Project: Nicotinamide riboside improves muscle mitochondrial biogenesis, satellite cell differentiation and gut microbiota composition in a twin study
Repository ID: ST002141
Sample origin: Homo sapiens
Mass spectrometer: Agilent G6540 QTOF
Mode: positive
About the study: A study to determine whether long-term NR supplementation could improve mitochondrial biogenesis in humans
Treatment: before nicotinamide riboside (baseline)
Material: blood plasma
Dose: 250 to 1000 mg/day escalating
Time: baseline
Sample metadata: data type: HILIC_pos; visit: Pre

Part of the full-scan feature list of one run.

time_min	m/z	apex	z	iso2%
1.46	599.439	9.6e2	-	-
1.46	1278.301	9.1e2	-	-
1.46	314.276	8.3e2	-	-
1.46	1032.141	7.9e2	-	-
1.46	582.427	6.2e2	-	-
1.46	1539.922	5.7e2	1	-
1.47	1044.585	2.5e3	1	25
1.47	1029.625	1.5e3	2	-
1.47	1508.990	1.4e3	1	-
1.47	1265.798	8.0e2	2	-
1.47	1253.902	7.2e2	1	-
1.47	1525.965	4.7e2	-	-
1.48	595.257	2.4e3	1	23
1.48	142.087	2.0e3	-	-
1.48	770.465	1.5e3	-	-
1.48	1484.990	1.3e3	-	-
1.48	554.392	1.1e3	1	-
1.48	1091.595	4.4e2	1	-
1.49	256.852	1.9e3	-	-
1.49	523.299	1.8e3	2	-
1.49	1017.124	9.3e2	-	-
1.49	498.037	8.9e2	-	-
1.49	575.320	4.6e2	-	-
1.49	540.305	4.2e2	-	-
1.49	422.349	4.0e2	-	-
1.50	208.134	2.4e3	-	-
1.50	1011.638	1.6e3	1	-
1.50	532.279	1.1e3	1	-
1.50	104.107	8.7e2	-	-
1.50	1001.665	7.3e2	-	-
1.50	572.460	5.0e2	-	-
1.50	1079.555	4.6e2	-	-
1.51	585.226	1.1e3	-	-
1.51	476.314	1.0e3	-	-
1.51	257.223	5.8e2	-	-
1.51	812.614	5.4e2	-	-
1.51	256.175	4.6e2	-	-
1.51	746.565	3.9e2	-	-
1.52	640.318	1.7e3	1	-
1.52	1126.511	9.7e2	1	-
1.52	504.342	8.7e2	-	-
1.52	237.233	8.1e2	-	-
1.52	574.317	7.7e2	-	-
1.52	1125.511	7.7e2	-	-
1.52	158.104	6.7e2	-	-
1.52	364.307	4.7e2	-	-
1.52	688.517	4.6e2	-	-
1.52	200.164	4.5e2	-	-
1.52	762.591	4.3e2	-	-
1.53	319.167	2.6e3	1	-
1.53	480.308	1.0e3	-	-
1.53	631.178	8.9e2	-	-
1.53	199.130	7.4e2	-	-
1.53	584.262	6.7e2	-	-
1.53	312.157	6.2e2	-	-
1.53	1206.429	6.1e2	-	-
1.53	307.143	5.3e2	-	-
1.53	193.143	4.2e2	-	-
1.54	492.310	1.9e3	-	-
1.54	339.346	1.6e3	-	-
1.54	181.083	1.6e3	-	-
1.54	630.182	1.0e3	-	-
1.54	513.418	7.3e2	-	-
1.54	243.209	6.6e2	-	-
1.54	710.209	5.8e2	-	-
1.54	372.273	5.2e2	-	-
1.54	301.118	4.5e2	-	-
1.54	289.293	4.3e2	-	-
1.54	584.372	4.2e2	-	-
1.54	155.118	4.0e2	-	-
1.55	632.185	1.0e3	-	-
1.55	711.101	9.8e2	-	-
1.55	72.080	9.8e2	-	-
1.55	159.027	7.2e2	-	-
1.55	493.297	7.2e2	-	-
1.55	316.321	5.8e2	-	-
1.55	709.100	5.6e2	-	-
1.55	511.318	5.5e2	-	-
1.55	136.050	5.3e2	-	-
1.55	813.012	5.3e2	-	-
1.55	713.100	5.2e2	-	-
1.56	963.641	2.0e3	1	-
1.56	391.283	7.4e2	-	-
1.56	156.113	5.8e2	-	-
1.56	346.131	5.2e2	-	-
1.56	425.368	5.1e2	-	-
1.56	302.199	4.3e2	-	-
1.57	228.196	2.6e3	-	-
1.57	188.071	1.8e3	-	-
1.57	227.176	1.2e3	-	-
1.57	60.080	9.6e2	-	-
1.57	311.316	8.3e2	-	-
1.57	229.199	7.5e2	-	-
1.57	466.327	6.0e2	-	-
1.57	679.510	5.7e2	-	-
1.57	593.331	5.5e2	-	-
1.57	363.310	5.5e2	-	-
1.57	667.951	4.4e2	-	-
1.57	325.201	4.4e2	-	-
1.58	168.116	8.2e2	-	-
1.58	285.298	7.8e2	-	-
1.58	785.590	6.3e2	-	-
1.58	145.986	5.0e2	-	-
1.58	205.064	4.9e2	-	-
1.58	506.266	4.9e2	-	-
1.58	181.169	4.2e2	-	-
1.59	490.290	2.5e3	1	-
1.60	522.287	1.5e3	1	-
1.60	500.304	1.4e3	-	-
1.61	362.760	1.9e3	2	-
1.61	378.326	6.9e2	-	-
1.61	541.453	5.8e2	-	-
1.61	269.150	4.7e2	-	-
1.62	425.364	6.2e2	-	-
1.62	452.314	4.7e2	-	-
1.62	195.149	4.2e2	-	-
1.62	568.292	3.9e2	-	-
1.63	279.132	1.1e3	-	-
1.63	274.166	5.9e2	-	-
1.63	148.113	4.8e2	-	-
1.63	370.212	4.7e2	-	-
1.63	313.328	4.0e2	-	-
1.64	585.228	8.3e2	-	-
1.64	540.370	8.2e2	-	-
1.64	292.156	8.2e2	-	-
1.64	301.186	7.6e2	-	-
1.64	454.328	6.7e2	-	-
1.64	111.092	6.2e2	-	-
1.64	110.060	4.5e2	-	-
1.64	467.288	4.5e2	-	-
1.65	496.420	2.1e3	-	-
1.65	265.197	6.9e2	-	-
1.65	237.231	6.8e2	-	-
1.65	270.136	6.8e2	-	-
1.65	540.361	6.8e2	-	-
1.65	210.161	5.4e2	-	-
1.65	300.200	5.3e2	-	-
1.65	60.055	4.7e2	-	-
1.65	445.978	4.2e2	-	-
1.66	527.434	1.4e3	-	-
1.66	809.585	4.7e2	-	-
1.66	251.185	4.4e2	-	-
1.66	396.357	4.4e2	-	-
1.66	111.055	3.9e2	-	-
1.67	276.196	1.4e3	-	-
1.68	663.453	2.3e3	-	-
1.68	466.328	2.0e3	1	-
1.68	173.164	9.2e2	-	-
1.68	229.200	4.3e2	-	-
1.68	587.226	4.2e2	-	-
1.69	445.632	6.1e2	-	-
1.69	529.384	5.3e2	-	-
1.70	505.276	8.2e2	-	-
1.70	777.694	6.9e2	-	-
1.70	214.180	4.7e2	-	-
1.71	267.132	2.0e3	1	-
1.71	409.371	1.1e3	-	-
1.71	312.324	9.1e2	-	-
1.71	114.090	7.0e2	-	-
1.71	271.242	6.9e2	-	-
1.71	132.065	6.8e2	-	-
1.71	145.076	5.5e2	-	-
1.71	325.201	4.5e2	-	-
1.71	359.126	4.0e2	-	-
1.72	464.312	1.2e3	-	-
1.72	289.187	1.1e3	-	-
1.72	365.345	5.2e2	-	-
1.72	358.208	4.4e2	-	-
1.73	346.224	1.8e3	-	-
1.73	548.275	8.7e2	-	-
1.73	168.123	7.3e2	-	-
1.73	440.277	7.2e2	-	-
1.73	392.286	4.0e2	-	-
1.74	109.076	9.1e2	-	-
1.74	373.233	8.0e2	-	-
1.74	154.072	7.9e2	-	-
1.74	385.350	4.1e2	-	-
1.75	541.448	8.1e2	-	-
1.75	710.208	5.0e2	-	-
1.75	133.076	4.7e2	-	-
1.75	601.471	3.9e2	-	-
1.76	220.120	1.5e3	-	-
1.76	336.318	1.1e3	-	-
1.76	504.307	8.6e2	-	-
1.76	285.297	8.4e2	-	-
1.76	226.179	7.1e2	-	-
1.76	498.405	5.0e2	-	-
1.76	382.377	4.8e2	-	-
1.76	155.127	4.3e2	-	-
1.76	262.256	4.2e2	-	-
1.77	507.164	7.5e2	-	-
1.77	299.723	6.4e2	-	-
1.78	103.955	2.5e3	-	-
1.78	283.140	7.8e2	-	-
1.78	484.403	4.7e2	-	-
1.78	227.214	4.3e2	-	-
1.78	396.357	4.1e2	-	-
1.79	438.298	2.0e3	1	-
1.79	540.366	1.6e3	-	-
1.79	272.234	5.5e2	-	-
1.79	195.147	5.3e2	-	-
1.80	512.335	2.1e3	-	-
1.80	482.323	9.4e2	-	-
1.80	265.197	6.5e2	-	-
1.80	672.525	5.3e2	-	-
1.81	122.054	7.7e2	-	-
1.81	237.233	6.1e2	-	-
1.81	309.298	5.9e2	-	-
1.81	90.935	4.8e2	-	-
1.82	480.309	1.8e3	1	-
1.82	565.566	6.4e2	-	-
1.82	213.144	5.9e2	-	-
1.82	354.340	4.8e2	-	-
1.83	497.424	6.7e2	-	-
1.83	279.171	6.7e2	-	-
1.83	428.382	6.4e2	-	-
1.83	172.956	5.6e2	-	-
1.83	283.175	4.9e2	-	-
1.83	174.125	4.5e2	-	-
1.84	513.339	6.1e2	-	-
1.84	208.133	5.9e2	-	-
1.84	280.238	5.5e2	-	-
1.84	185.165	4.6e2	-	-
1.84	386.123	4.5e2	-	-
1.85	180.088	7.7e2	-	-
1.85	381.341	7.2e2	-	-
1.85	127.123	5.5e2	-	-
1.85	218.077	5.1e2	-	-
1.85	256.177	4.4e2	-	-
1.86	212.144	1.2e3	-	-
1.86	133.061	8.6e2	-	-
1.86	162.126	5.4e2	-	-
1.86	612.321	5.4e2	-	-
1.86	385.345	5.2e2	-	-
1.86	454.374	5.0e2	-	-
1.86	111.055	4.8e2	-	-
1.86	186.077	4.7e2	-	-
1.87	500.276	8.4e2	-	-
1.87	242.222	8.1e2	-	-
1.87	272.231	7.4e2	-	-
1.87	316.321	5.7e2	-	-
1.87	213.196	4.8e2	-	-
1.87	347.316	4.2e2	-	-
1.87	131.162	4.1e2	-	-
1.88	265.116	1.7e3	-	-
1.88	287.171	1.2e3	-	-
1.88	344.208	8.8e2	-	-
1.88	490.207	7.6e2	-	-
1.88	707.493	6.1e2	-	-
1.88	193.144	5.4e2	-	-
1.88	688.519	4.7e2	-	-
1.88	157.131	4.2e2	-	-
1.88	354.344	4.2e2	-	-
1.89	139.049	7.6e2	-	-
1.89	732.552	4.9e2	-	-
1.89	223.217	4.1e2	-	-
1.89	457.276	3.9e2	-	-
1.90	444.270	2.0e3	1	-
1.90	679.511	6.7e2	-	-
1.90	153.138	5.4e2	-	-
1.90	378.327	4.6e2	-	-
1.91	100.050	1.9e3	-	-
1.91	199.083	7.9e2	-	-
1.92	454.292	1.6e3	1	-
1.92	227.172	1.3e3	-	-
1.92	664.457	1.2e3	-	-
1.92	309.299	5.6e2	-	-
1.92	372.275	5.1e2	-	-
1.92	476.275	5.0e2	-	-
1.92	289.292	4.9e2	-	-
1.92	301.119	4.0e2	-	-
1.93	350.327	2.5e3	1	-
1.93	537.535	1.2e3	-	-
1.93	626.299	9.5e2	1	-
1.93	282.280	7.3e2	-	-
1.93	604.385	7.0e2	-	-
1.93	193.142	6.6e2	-	-
1.93	143.155	6.6e2	-	-
1.93	209.130	4.1e2	-	-
1.93	89.059	3.9e2	-	-
1.94	221.171	2.6e3	2	-
1.94	337.143	1.1e3	-	-
1.94	378.323	8.0e2	-	-
1.94	199.130	6.3e2	-	-
1.94	356.077	4.4e2	-	-
1.95	364.341	1.9e3	-	-
1.95	546.254	1.6e3	-	-
1.95	227.175	1.4e3	-	-
1.95	551.209	1.3e3	-	-
1.95	337.145	9.3e2	-	-
1.95	112.039	8.8e2	-	-
1.95	175.078	7.3e2	-	-
1.95	156.113	6.5e2	-	-
1.97	313.156	1.2e3	-	-
1.97	538.349	9.2e2	-	-
1.97	552.216	8.0e2	-	-
1.97	675.675	5.2e2	-	-
1.97	538.537	5.0e2	-	-
1.97	349.293	4.2e2	-	-
1.97	196.141	4.0e2	-	-
1.97	301.117	3.9e2	-	-
1.98	308.294	1.7e3	-	-
1.98	1051.577	9.7e2	1	-
1.98	206.119	6.9e2	-	-
1.98	346.134	6.8e2	-	-
1.98	300.203	6.0e2	-	-
1.98	181.134	5.6e2	-	-
1.98	570.256	5.6e2	-	-
1.98	616.185	5.0e2	-	-
1.99	256.119	1.3e3	-	-
1.99	564.248	1.3e3	-	-
1.99	203.064	8.8e2	-	-
1.99	410.345	6.5e2	-	-
1.99	497.427	5.7e2	-	-
1.99	262.253	5.6e2	-	-
1.99	213.195	5.3e2	-	-
2.00	235.122	1.3e3	-	-
2.00	359.122	5.0e2	-	-
2.00	615.184	4.7e2	-	-
2.01	550.285	8.4e2	-	-
2.01	591.181	6.2e2	1	-
2.01	403.243	5.4e2	-	-
2.01	540.250	5.1e2	-	-
2.01	1028.579	4.4e2	-	-
2.01	59.060	4.3e2	-	-
2.01	540.361	4.0e2	-	-
2.02	601.265	7.9e2	1	-
2.02	601.476	5.6e2	-	-
2.02	336.222	5.0e2	-	-
2.02	115.086	4.0e2	-	-
2.03	174.124	5.2e2	-	-
2.03	1003.576	4.6e2	-	-
2.03	170.128	4.4e2	-	-
2.04	287.170	6.4e2	-	-
2.05	534.315	1.6e3	-	-
2.05	169.133	6.0e2	-	-
2.05	672.286	4.6e2	-	-
2.06	186.113	1.1e3	-	-
2.06	128.071	9.6e2	-	-
2.06	213.142	5.1e2	-	-
2.06	145.985	5.0e2	-	-
2.06	288.229	4.3e2	-	-
2.06	386.123	4.0e2	-	-
2.07	259.103	1.0e3	-	-
2.07	128.117	6.4e2	-	-
2.07	257.221	6.3e2	-	-
2.07	107.069	5.9e2	-	-
2.07	214.180	4.6e2	-	-
2.08	339.345	1.6e3	1	-
2.08	535.317	5.4e2	-	-
2.08	440.382	5.4e2	-	-
2.08	462.321	4.0e2	-	-
2.09	310.165	2.5e3	-	-
2.09	522.262	1.0e3	-	-
2.09	378.176	8.9e2	-	-
2.09	247.109	7.1e2	-	-
2.09	180.102	7.0e2	-	-
2.09	147.076	6.6e2	-	-
2.09	359.199	6.3e2	-	-
2.09	422.347	5.2e2	-	-
2.10	301.140	1.5e3	-	-
2.10	248.092	1.5e3	-	-
2.10	363.310	9.0e2	-	-
2.10	296.160	7.5e2	-	-
2.10	391.341	7.5e2	-	-
2.10	112.050	7.0e2	-	-
2.10	129.067	6.2e2	-	-
2.10	195.185	6.0e2	-	-
2.11	453.398	9.0e2	-	-
2.11	558.291	7.7e2	-	-
2.11	195.148	6.0e2	-	-
2.11	224.129	5.7e2	-	-
2.11	150.127	4.5e2	-	-
2.11	256.174	4.1e2	-	-
2.12	243.184	9.3e2	-	-
2.12	541.446	5.3e2	-	-
2.12	688.522	4.3e2	-	-
2.13	126.066	1.8e3	-	-
2.13	485.358	8.6e2	-	-
2.13	156.113	8.1e2	-	-
2.14	349.248	2.0e3	1	-
2.14	274.165	1.2e3	-	-
2.14	346.128	4.9e2	-	-
2.15	166.073	8.5e2	-	-
2.15	356.079	4.2e2	-	-
2.16	157.134	7.8e2	-	-
2.16	266.222	6.6e2	-	-
2.16	364.141	5.2e2	-	-
2.17	515.319	1.1e3	1	-
2.17	336.316	1.1e3	-	-
2.17	312.160	4.8e2	-	-
2.17	364.308	4.5e2	-	-
2.17	127.086	4.2e2	-	-
2.18	384.347	1.3e3	-	-
2.18	357.686	6.9e2	-	-
2.18	139.050	6.5e2	-	-
2.18	221.170	5.4e2	-	-
2.18	319.284	4.6e2	-	-
2.19	697.339	9.7e2	-	-
2.19	168.122	7.3e2	-	-
